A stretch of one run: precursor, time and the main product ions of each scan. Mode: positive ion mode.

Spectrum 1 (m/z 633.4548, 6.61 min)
mz,intensity
133.0871,2
177.1157,3
240.1135,1
279.1802,1
308.2638,1
347.2063,1
629.3970,1
629.4289,2
629.8953,1
630.4277,9
630.5063,1
630.9062,1
631.4304,7
633.4555,100

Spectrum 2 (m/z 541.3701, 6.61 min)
mz,intensity
85.1034,3
87.0433,2
89.0614,7
133.0867,5
155.0988,2
177.1117,3
221.1388,2
523.3664,2
523.4238,2
538.3433,3
538.8376,2
539.3404,3
539.3643,4
541.3667,100

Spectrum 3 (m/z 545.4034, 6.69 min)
mz,intensity
85.0984,1
89.0606,4
124.0839,1
133.0836,1
155.0989,1
177.1128,2
257.2438,1
261.1494,1
363.1619,1
519.2979,1
537.3688,1
542.3552,1
543.3873,3
545.4022,100

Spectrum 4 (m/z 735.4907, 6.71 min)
mz,intensity
89.0607,1
133.0844,2
177.1134,1
215.1295,1
254.1367,1
435.2251,1
507.2844,2
731.4625,2
731.9667,7
732.4716,5
732.9812,3
733.4642,3
733.5427,2
735.4901,100

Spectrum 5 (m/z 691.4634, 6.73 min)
mz,intensity
133.0877,2
171.1062,1
199.1306,1
215.1242,1
307.2607,2
463.2604,1
687.4448,2
687.9443,7
688.4404,5
688.9352,3
689.4329,2
689.4832,3
689.9307,1
691.4621,100

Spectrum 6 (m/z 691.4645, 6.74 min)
mz,intensity
133.0847,2
161.0927,1
177.1177,2
215.1332,2
307.2597,1
675.4598,1
687.4410,3
687.9398,10
688.4380,5
688.9351,3
689.3455,1
689.4417,2
689.4870,3
691.4626,100

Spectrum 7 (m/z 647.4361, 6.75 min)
mz,intensity
87.0439,1
89.0608,2
133.0853,2
177.1110,2
227.1308,1
295.2314,1
622.3831,1
635.3965,1
643.4254,1
643.9134,14
644.4208,7
644.5215,1
645.4510,3
647.4347,100

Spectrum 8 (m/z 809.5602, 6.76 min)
mz,intensity
95.0868,1
177.1108,1
215.1297,1
227.1949,1
348.7139,1
389.2356,1
503.2962,1
805.4889,1
805.6105,1
805.9806,1
806.5137,1
806.5724,1
807.5417,1
809.5592,100

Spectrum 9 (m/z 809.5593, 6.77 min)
mz,intensity
89.0581,1
184.0722,1
805.4719,1
805.5222,1
805.6085,1
806.0145,1
806.4844,1
806.6132,1
807.5258,2
809.5599,100

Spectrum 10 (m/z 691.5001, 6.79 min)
mz,intensity
87.0433,1
89.0582,1
133.0872,2
177.1147,2
245.1378,1
261.2306,1
687.4526,2
687.9425,12
688.3732,1
688.4414,10
688.9472,5
689.4412,3
689.4858,2
691.4958,100

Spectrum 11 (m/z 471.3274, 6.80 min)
mz,intensity
85.1009,5
89.0584,16
111.1164,5
117.0913,6
133.0845,12
177.1167,4
251.0491,10
307.1106,11
363.1697,8
399.2763,3
419.2348,7
437.2434,5
469.3447,4
471.3300,100

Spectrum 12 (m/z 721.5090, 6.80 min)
mz,intensity
89.0559,1
97.0981,1
177.1140,1
184.0730,1
271.2631,1
717.4684,1
717.9467,1
718.4445,1
719.4051,1
719.4482,1
719.5276,1
721.5084,100

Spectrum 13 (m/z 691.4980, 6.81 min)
mz,intensity
89.0591,1
133.0852,1
177.1127,2
215.1313,1
283.2629,1
457.2830,1
687.4414,2
687.9412,18
688.4373,8
688.5455,1
688.9460,4
689.4044,1
689.4739,3
691.4967,100

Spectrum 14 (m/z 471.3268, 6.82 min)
mz,intensity
85.1021,6
89.0583,7
97.1035,3
133.0870,7
177.1158,8
188.1042,4
251.0483,13
307.1089,12
363.1720,9
377.2031,4
380.2260,4
419.2318,6
469.3307,4
471.3296,100

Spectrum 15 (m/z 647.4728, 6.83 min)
mz,intensity
89.0593,4
133.0875,2
177.1110,1
221.1345,1
283.2620,1
284.2667,1
309.2803,1
643.4167,1
643.9158,19
644.4162,13
644.5029,1
644.9185,4
645.4483,2
647.4711,100

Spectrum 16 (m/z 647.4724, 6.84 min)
mz,intensity
85.1014,1
89.0606,2
133.0841,2
177.1118,1
250.1572,1
283.2639,2
643.4227,1
643.8148,1
643.9156,17
644.4179,13
644.9180,5
645.4161,3
645.4552,1
647.4700,100

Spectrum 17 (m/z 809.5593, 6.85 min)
mz,intensity
805.4922,1
805.5302,1
805.6149,1
806.0135,1
806.6141,1
807.4727,1
807.5490,1
809.5601,100

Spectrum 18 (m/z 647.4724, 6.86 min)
mz,intensity
89.0589,2
133.0853,2
177.1099,1
184.0694,1
210.1157,1
283.2643,3
309.2809,1
643.4125,2
643.9142,19
644.4156,15
644.5335,1
644.9132,3
645.4241,3
647.4706,100

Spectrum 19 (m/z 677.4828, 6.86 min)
mz,intensity
89.0600,1
177.1109,1
184.0770,1
284.2654,1
391.2331,1
673.4353,1
673.9419,1
674.4246,1
674.5396,1
674.9270,1
675.4062,1
677.4805,100

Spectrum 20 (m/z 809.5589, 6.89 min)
mz,intensity
805.5212,1
805.6031,2
806.6100,1
807.5220,1
809.5595,100

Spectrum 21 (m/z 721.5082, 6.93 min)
mz,intensity
184.0728,1
309.2813,1
717.9707,1
719.4845,1
721.5076,100

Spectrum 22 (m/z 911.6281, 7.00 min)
mz,intensity
133.0853,1
907.5984,7
907.6731,2
908.5980,3
909.6058,2
911.6278,100

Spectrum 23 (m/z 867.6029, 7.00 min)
mz,intensity
89.0619,1
133.0856,1
177.1146,1
283.2666,1
863.5714,5
863.6485,1
864.5657,4
864.6663,1
865.5020,1
865.5592,1
867.6020,100

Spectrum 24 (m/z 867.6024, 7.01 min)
mz,intensity
283.2617,1
863.5689,4
863.6522,2
864.0233,1
864.5749,4
865.5859,1
867.6011,100

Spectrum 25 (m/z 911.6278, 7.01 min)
mz,intensity
907.5965,7
907.6704,2
908.5958,4
909.5969,2
911.6284,100

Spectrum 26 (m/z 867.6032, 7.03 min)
mz,intensity
863.5709,5
863.6487,2
864.5748,4
864.6445,1
865.5825,2
867.6006,100

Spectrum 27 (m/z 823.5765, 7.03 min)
mz,intensity
819.5400,5
819.6221,1
820.5467,3
821.5516,2
823.5751,100

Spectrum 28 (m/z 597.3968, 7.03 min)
mz,intensity
89.0607,25
133.0866,20
177.1112,9
221.1384,8
239.1448,5
265.2511,4
309.2786,100
310.2805,20
311.2903,8
327.2077,4
330.2368,3
594.3667,12
594.8670,14
595.3668,4

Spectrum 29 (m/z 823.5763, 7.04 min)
mz,intensity
819.5433,3
819.6167,1
820.5394,3
820.6089,1
821.5385,2
823.5750,100

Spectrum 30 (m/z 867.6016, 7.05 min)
mz,intensity
412.3632,1
863.5727,6
863.6443,2
864.5765,5
864.6601,1
865.5793,2
867.6008,100

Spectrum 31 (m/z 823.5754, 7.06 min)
mz,intensity
309.2859,1
819.5406,5
819.6205,1
820.5460,4
820.6224,1
821.5560,1
823.5748,100

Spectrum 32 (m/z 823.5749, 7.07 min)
mz,intensity
89.0600,1
819.5399,5
819.6315,1
820.5433,5
821.5493,2
823.5750,100

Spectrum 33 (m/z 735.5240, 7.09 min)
mz,intensity
89.0587,1
133.0882,1
177.1112,1
283.2612,1
731.4926,2
732.5006,2
732.5809,1
733.4904,2
733.5638,1
735.5228,100

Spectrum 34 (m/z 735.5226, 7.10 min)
mz,intensity
731.4904,1
731.5754,1
732.4911,3
732.5717,1
733.4586,1
735.5223,100

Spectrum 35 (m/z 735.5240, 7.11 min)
mz,intensity
731.4943,1
732.4940,3
733.4973,2
735.5231,100

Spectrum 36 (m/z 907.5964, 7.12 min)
mz,intensity
89.0602,2
133.0852,1
134.0914,1
177.1143,1
309.2796,1
310.2830,1
625.3399,1
845.6285,1
903.5850,1
903.6436,1
904.5818,1
905.5111,1
905.6335,1
907.5969,100

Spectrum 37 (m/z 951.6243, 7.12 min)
mz,intensity
89.0608,1
133.0853,1
177.1117,1
309.2816,2
310.2856,1
669.3647,1
947.5632,1
947.6721,1
948.6642,1
949.6012,1
951.6220,100

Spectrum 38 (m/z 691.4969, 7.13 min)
mz,intensity
89.0587,1
133.0873,1
309.2797,1
687.4692,1
688.4090,1
688.4688,3
689.4691,2
691.4973,100

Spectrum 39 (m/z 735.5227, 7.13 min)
mz,intensity
731.4834,1
732.4973,4
732.5712,1
733.4972,2
735.5228,100

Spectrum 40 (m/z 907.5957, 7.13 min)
mz,intensity
89.0592,1
133.0862,2
177.1094,1
183.2104,1
301.2780,1
309.2803,1
509.4048,1
625.3463,1
697.3778,1
845.6196,1
903.6501,1
904.6541,1
905.5740,1
907.5965,100

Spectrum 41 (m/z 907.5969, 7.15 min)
mz,intensity
89.0582,1
133.0856,1
309.2780,1
625.3420,2
903.5543,1
903.6347,1
904.6479,1
905.5648,1
905.6247,1
906.0588,1
907.5963,100

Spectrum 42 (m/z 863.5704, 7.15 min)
mz,intensity
89.0599,1
113.1326,1
133.0847,1
271.2606,1
309.2780,1
581.3129,1
859.5681,1
859.6153,1
860.5607,1
860.6344,1
861.0571,1
861.4820,1
861.5322,1
863.5694,100

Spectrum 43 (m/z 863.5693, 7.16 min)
mz,intensity
85.1027,1
89.0595,1
133.0895,1
177.1120,1
183.2098,1
309.2788,1
581.3184,1
801.5993,1
859.6215,1
860.5153,1
860.5707,1
860.6261,1
861.5585,1
863.5707,100

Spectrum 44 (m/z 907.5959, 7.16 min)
mz,intensity
85.1017,1
99.1156,1
133.0846,1
309.2749,1
625.3398,1
886.6190,1
887.6367,1
903.5710,1
903.6573,1
904.6503,1
905.5533,1
905.5978,1
905.6457,1
907.5964,100

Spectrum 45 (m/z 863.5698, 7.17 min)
mz,intensity
89.0577,1
133.0869,2
271.2614,1
283.2609,1
285.2786,1
309.2764,1
581.3107,1
842.5771,1
859.5394,1
859.6044,1
860.6478,1
861.5029,1
861.5394,1
863.5700,100

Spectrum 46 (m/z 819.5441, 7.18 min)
mz,intensity
89.0605,1
131.1077,1
133.0849,2
177.1094,1
307.2646,1
309.2826,1
537.2868,1
757.5679,1
815.5695,1
815.6124,1
816.5151,1
817.5227,1
818.0108,1
819.5445,100

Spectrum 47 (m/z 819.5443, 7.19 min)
mz,intensity
89.0603,1
133.0902,1
177.1124,1
257.2430,1
285.2782,1
293.2093,1
309.2791,1
310.2784,1
537.2930,1
609.3359,1
815.5002,1
815.5884,1
817.5349,1
819.5441,100

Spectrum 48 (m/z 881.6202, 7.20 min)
mz,intensity
89.0610,1
95.0879,1
145.0833,1
231.1765,1
301.1606,1
309.2788,6
310.2771,1
819.5551,1
877.5511,5
877.6650,2
878.5514,4
878.6694,1
879.5568,3
881.6163,100

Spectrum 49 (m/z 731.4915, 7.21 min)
mz,intensity
89.0589,1
133.0869,3
177.1130,1
221.1373,1
283.2613,2
307.2630,1
309.2787,1
310.2797,1
377.2972,1
397.3099,1
449.2422,1
728.4441,2
729.4666,2
731.4905,100

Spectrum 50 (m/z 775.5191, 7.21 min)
mz,intensity
87.0447,1
89.0610,1
133.0848,1
177.1147,1
183.2138,1
309.2757,1
371.1594,1
713.5233,1
771.4782,1
771.5715,1
772.4758,1
772.9678,1
773.4742,2
775.5157,100

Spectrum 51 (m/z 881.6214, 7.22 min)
mz,intensity
133.0866,1
309.2786,3
310.2808,1
467.3818,1
819.5406,1
877.5539,3
877.6734,1
878.5685,2
878.6780,1
879.5573,2
881.6162,100

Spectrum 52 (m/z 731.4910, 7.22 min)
mz,intensity
85.1032,1
89.0581,3
133.0837,2
177.1123,2
309.2789,1
449.2347,1
713.5441,1
727.9826,1
728.4459,3
728.5497,1
728.9437,3
729.4304,2
729.5126,1
731.4927,100

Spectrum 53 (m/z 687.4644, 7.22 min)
mz,intensity
89.0602,3
133.0826,2
177.1108,2
271.2658,2
283.2637,3
309.2789,4
405.2127,2
669.5165,2
683.9051,2
684.4134,3
684.4660,2
684.9388,3
685.4254,3
687.4663,100

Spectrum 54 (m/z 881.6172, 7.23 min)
mz,intensity
133.0863,1
215.1278,1
309.2805,2
877.5390,3
877.6664,2
878.0258,1
878.5516,3
878.6584,1
879.5820,2
881.6169,100

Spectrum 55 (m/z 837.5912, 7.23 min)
mz,intensity
87.0447,1
89.0634,1
283.2648,1
309.2803,4
775.5226,1
833.4625,1
833.5258,3
833.6283,1
834.5267,3
834.6437,1
835.5289,3
835.5998,1
837.5906,100

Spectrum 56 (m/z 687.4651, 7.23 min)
mz,intensity
85.1016,1
89.0594,7
131.0724,2
133.0907,3
265.1726,2
271.2624,2
277.2158,2
283.2649,3
309.2783,3
669.5145,2
684.4261,5
684.9128,3
685.4362,3
687.4650,100

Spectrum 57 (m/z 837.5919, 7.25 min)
mz,intensity
89.0636,1
309.2744,1
310.2757,1
651.5388,1
775.5208,1
776.5239,1
833.5219,2
833.5897,1
833.6418,1
834.4706,1
834.5209,2
835.2607,1
835.5198,2
837.5909,100

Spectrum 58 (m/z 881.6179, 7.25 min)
mz,intensity
177.1122,1
184.0749,1
215.1296,1
309.2776,1
877.4686,1
877.5529,2
877.6418,1
878.5502,2
878.6657,1
879.4394,1
879.5087,1
879.6020,2
881.6185,100

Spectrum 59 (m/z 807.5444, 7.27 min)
mz,intensity
184.0740,2
283.2640,1
284.2686,1
309.2781,1
551.3018,1
803.5807,1
804.5141,3
804.5911,1
805.0110,2
805.5041,2
805.6094,1
806.0106,1
807.5449,100

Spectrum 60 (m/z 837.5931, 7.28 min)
mz,intensity
184.0716,1
227.1288,1
307.2593,1
309.2776,2
833.4787,1
833.5320,1
833.6660,1
834.4703,1
834.5351,1
835.4504,1
835.5607,1
837.5914,100
